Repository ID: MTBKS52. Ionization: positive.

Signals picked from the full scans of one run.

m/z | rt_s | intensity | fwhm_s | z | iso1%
114.975 | 286 | 1.2e1 | 4 | - | -
177.053 | 286 | 8.1e0 | 3 | - | -
184.977 | 287 | 6.1e0 | 4 | - | -
577.146 | 287 | 3.0e1 | 3 | - | -
130.009 | 287 | 1.4e1 | 5 | - | -
141.960 | 288 | 4.4e1 | 12 | - | -
115.967 | 289 | 2.1e1 | 16 | - | -
110.018 | 289 | 1.9e1 | 15 | - | -
145.929 | 289 | 1.1e1 | 5 | - | -
186.958 | 289 | 3.5e1 | 9 | - | -
241.888 | 289 | 1.2e1 | 8 | - | -
100.507 | 289 | 1.2e1 | 10 | - | -
503.172 | 290 | 8.1e0 | 3 | - | -
428.069 | 291 | 4.5e1 | 3 | - | -
678.086 | 291 | 4.2e1 | 4 | - | -
1655.345 | 291 | 3.9e1 | 3 | - | -
828.167 | 291 | 3.6e1 | 3 | - | -
102.012 | 291 | 1.1e1 | 6 | - | -
375.008 | 292 | 4.3e1 | 3 | - | -
815.196 | 292 | 2.9e1 | 3 | - | -
169.975 | 292 | 1.3e1 | 3 | - | -
398.058 | 292 | 8.1e0 | 4 | - | -
165.055 | 292 | 2.4e1 | 3 | - | -
813.689 | 292 | 1.5e1 | 3 | - | -
858.136 | 292 | 1.1e1 | 4 | - | -
448.078 | 292 | 1.0e1 | 5 | - | -
840.649 | 292 | 7.2e0 | 4 | - | -
413.062 | 293 | 3.2e1 | 3 | 2 | 56
812.662 | 293 | 2.4e1 | 3 | - | -
100.510 | 293 | 1.0e1 | 5 | - | -
827.140 | 293 | 3.3e1 | 3 | - | -
1595.341 | 293 | 2.8e1 | 3 | - | -
565.142 | 293 | 1.5e1 | 2 | - | -
648.076 | 294 | 3.8e1 | 4 | - | -
785.188 | 294 | 2.6e1 | 3 | - | -
824.625 | 294 | 2.5e1 | 3 | - | -
798.152 | 294 | 2.1e1 | 3 | - | -
139.024 | 294 | 6.1e0 | 5 | - | -
385.129 | 295 | 4.8e1 | 3 | - | -
117.937 | 295 | 7.1e0 | 4 | - | -
112.958 | 296 | 1.5e1 | 8 | - | -
463.128 | 296 | 1.9e1 | 3 | - | -
159.967 | 296 | 1.3e1 | 6 | - | -
515.161 | 297 | 3.0e1 | 4 | - | -
596.165 | 298 | 1.7e1 | 4 | - | -
112.015 | 298 | 2.2e1 | 12 | - | -
803.225 | 298 | 1.3e1 | 4 | - | -
594.271 | 298 | 1.3e1 | 4 | - | -
186.956 | 299 | 4.6e1 | 17 | - | -
169.980 | 299 | 1.7e1 | 6 | - | -
171.993 | 300 | 1.4e1 | 11 | - | -
143.960 | 300 | 1.4e1 | 9 | - | -
130.007 | 301 | 1.6e1 | 7 | - | -
112.963 | 301 | 1.5e1 | 6 | - | -
595.168 | 301 | 4.1e1 | 12 | - | -
100.508 | 301 | 1.3e1 | 7 | - | -
141.960 | 302 | 4.1e1 | 13 | - | -
100.011 | 302 | 6.1e0 | 4 | - | -
114.967 | 303 | 1.5e1 | 4 | - | -
143.036 | 303 | 8.1e0 | 4 | - | -
565.149 | 303 | 2.6e1 | 4 | - | -
701.161 | 304 | 2.6e1 | 4 | - | -
182.972 | 304 | 1.2e1 | 5 | - | -
169.977 | 305 | 1.5e1 | 3 | - | -
139.988 | 305 | 1.1e1 | 4 | - | -
112.960 | 306 | 1.7e1 | 7 | - | -
102.013 | 306 | 1.3e1 | 4 | - | -
130.005 | 307 | 1.4e1 | 4 | - | -
552.255 | 307 | 1.6e1 | 5 | - | -
159.965 | 307 | 1.6e1 | 5 | - | -
177.059 | 308 | 1.7e1 | 5 | - | -
115.964 | 309 | 2.6e1 | 11 | - | -
802.220 | 309 | 4.9e1 | 4 | - | -
141.958 | 309 | 3.9e1 | 6 | - | -
158.003 | 310 | 3.0e1 | 41 | - | -
594.268 | 311 | 3.0e1 | 2 | - | -
171.993 | 311 | 1.3e1 | 5 | - | -
236.940 | 311 | 1.2e1 | 6 | - | -
145.930 | 311 | 1.6e1 | 7 | - | -
258.881 | 312 | 7.3e0 | 3 | - | -
130.010 | 312 | 1.5e1 | 4 | - | -
112.016 | 314 | 2.3e1 | 19 | - | -
100.510 | 314 | 1.1e1 | 7 | - | -
184.986 | 314 | 1.0e1 | 5 | - | -
154.993 | 315 | 2.4e1 | 5 | - | -
105.033 | 315 | 2.4e1 | 4 | - | -
123.046 | 315 | 1.4e1 | 3 | - | -
145.925 | 315 | 6.1e0 | 2 | - | -
177.060 | 315 | 5.8e0 | 4 | - | -
143.033 | 316 | 6.1e0 | 5 | - | -
757.210 | 319 | 4.6e1 | 3 | - | -
1532.286 | 319 | 3.1e1 | 3 | - | -
330.076 | 319 | 2.2e1 | 4 | - | -
546.032 | 319 | 2.1e1 | 3 | - | -
156.969 | 320 | 1.4e1 | 13 | - | -
100.506 | 320 | 9.1e0 | 4 | - | -
111.980 | 320 | 2.3e1 | 4 | - | -
493.339 | 320 | 1.7e1 | 5 | - | -
606.092 | 320 | 1.2e1 | 5 | - | -
772.195 | 320 | 6.6e0 | 5 | - | -
562.052 | 321 | 1.5e1 | 5 | - | -
139.990 | 321 | 1.2e1 | 4 | - | -
581.120 | 321 | 6.1e0 | 5 | - | -
145.929 | 321 | 1.4e1 | 4 | - | -
102.015 | 321 | 9.7e0 | 5 | - | -
100.511 | 323 | 1.0e1 | 9 | - | -
115.965 | 323 | 2.1e1 | 4 | - | -
169.977 | 324 | 2.0e1 | 6 | - | -
143.961 | 324 | 1.0e1 | 6 | - | -
149.951 | 324 | 6.1e0 | 5 | - | -
139.983 | 325 | 1.2e1 | 2 | - | -
111.983 | 325 | 3.0e1 | 12 | - | -
143.045 | 326 | 7.1e0 | 4 | - | -
112.017 | 327 | 2.8e1 | 3 | - | -
520.232 | 327 | 2.3e1 | 8 | - | -
154.990 | 327 | 2.0e1 | 4 | - | -
130.006 | 327 | 1.3e1 | 11 | - | -
100.014 | 327 | 6.1e0 | 5 | - | -
659.198 | 329 | 3.9e1 | 4 | - | -
117.941 | 329 | 1.3e1 | 4 | - | -
102.013 | 329 | 1.1e1 | 8 | - | -
186.955 | 330 | 4.9e1 | 9 | - | -
175.149 | 330 | 1.2e1 | 3 | - | -
158.000 | 331 | 2.3e1 | 4 | - | -
145.930 | 331 | 2.0e1 | 9 | - | -
169.981 | 331 | 1.7e1 | 7 | - | -
745.199 | 332 | 3.9e1 | 3 | - | -
331.085 | 332 | 3.8e1 | 4 | - | -
491.116 | 332 | 2.5e1 | 4 | - | -
742.138 | 332 | 1.1e1 | 5 | - | -
111.519 | 332 | 6.8e0 | 3 | - | -
754.253 | 333 | 1.1e1 | 2 | - | -
112.015 | 334 | 2.4e1 | 20 | - | -
159.963 | 334 | 1.0e1 | 3 | - | -
140.998 | 334 | 6.1e0 | 5 | - | -
715.187 | 334 | 4.5e1 | 4 | - | -
115.966 | 334 | 1.7e1 | 4 | - | -
158.005 | 335 | 2.9e1 | 9 | - | -
110.019 | 335 | 2.4e1 | 29 | - | -
303.885 | 335 | 6.1e0 | 3 | - | -
154.993 | 336 | 1.7e1 | 6 | - | -
186.956 | 336 | 4.4e1 | 6 | - | -
171.993 | 337 | 1.5e1 | 3 | - | -
156.972 | 337 | 1.1e1 | 4 | - | -
241.881 | 338 | 1.4e1 | 4 | - | -
491.114 | 338 | 1.1e1 | 3 | - | -
660.198 | 338 | 2.7e1 | 3 | - | -
130.009 | 338 | 1.7e1 | 5 | - | -
112.951 | 339 | 9.1e0 | 4 | - | -
139.018 | 339 | 8.0e0 | 2 | - | -
143.961 | 339 | 1.3e1 | 8 | - | -
115.968 | 340 | 1.7e1 | 4 | - | -
154.991 | 341 | 1.7e1 | 4 | - | -
102.013 | 341 | 1.5e1 | 3 | - | -
117.958 | 341 | 6.1e0 | 4 | - | -
117.936 | 342 | 9.1e0 | 4 | - | -
115.963 | 342 | 1.9e1 | 3 | - | -
145.930 | 342 | 1.3e1 | 9 | - | -
515.241 | 343 | 1.6e1 | 4 | - | -
671.185 | 343 | 1.1e1 | 4 | - | -
158.001 | 345 | 3.1e1 | 5 | - | -
130.008 | 346 | 1.2e1 | 8 | - | -
111.519 | 346 | 7.5e0 | 9 | - | -
100.508 | 346 | 1.5e1 | 3 | - | -
549.124 | 348 | 1.3e1 | 4 | - | -
149.954 | 348 | 1.0e1 | 12 | - | -
411.035 | 348 | 4.6e1 | 5 | - | -
124.954 | 348 | 6.7e0 | 3 | - | -
102.013 | 349 | 1.5e1 | 8 | - | -
580.151 | 349 | 1.7e1 | 5 | - | -
100.510 | 349 | 1.4e1 | 7 | - | -
236.939 | 349 | 9.1e0 | 4 | - | -
184.989 | 350 | 8.0e0 | 5 | - | -
140.948 | 350 | 7.1e0 | 4 | - | -
112.018 | 351 | 2.1e1 | 7 | - | -
159.967 | 352 | 1.7e1 | 5 | - | -
110.018 | 354 | 1.9e1 | 13 | - | -
775.202 | 355 | 2.5e1 | 5 | - | -
171.997 | 355 | 1.8e1 | 7 | - | -
100.508 | 355 | 1.4e1 | 11 | - | -
112.958 | 355 | 1.0e1 | 5 | - | -
111.986 | 356 | 2.9e1 | 13 | - | -
233.988 | 356 | 2.3e1 | 4 | - | -
527.157 | 357 | 1.8e1 | 5 | - | -
241.885 | 357 | 9.8e0 | 5 | - | -
128.950 | 359 | 4.6e1 | 6 | - | -
685.185 | 359 | 1.3e1 | 5 | - | -
141.964 | 360 | 3.8e1 | 7 | - | -
117.933 | 361 | 1.0e1 | 4 | - | -
111.982 | 362 | 2.7e1 | 4 | - | -
140.994 | 362 | 8.1e0 | 5 | - | -
165.978 | 362 | 6.1e0 | 4 | - | -
631.160 | 363 | 1.6e1 | 3 | - | -
775.198 | 364 | 3.3e1 | 3 | - | -
157.999 | 364 | 2.7e1 | 8 | - | -
114.970 | 364 | 1.3e1 | 9 | - | -
331.082 | 365 | 2.0e1 | 6 | - | -
159.968 | 365 | 1.7e1 | 10 | - | -
527.148 | 366 | 2.3e1 | 4 | - | -
149.961 | 366 | 7.1e0 | 5 | - | -
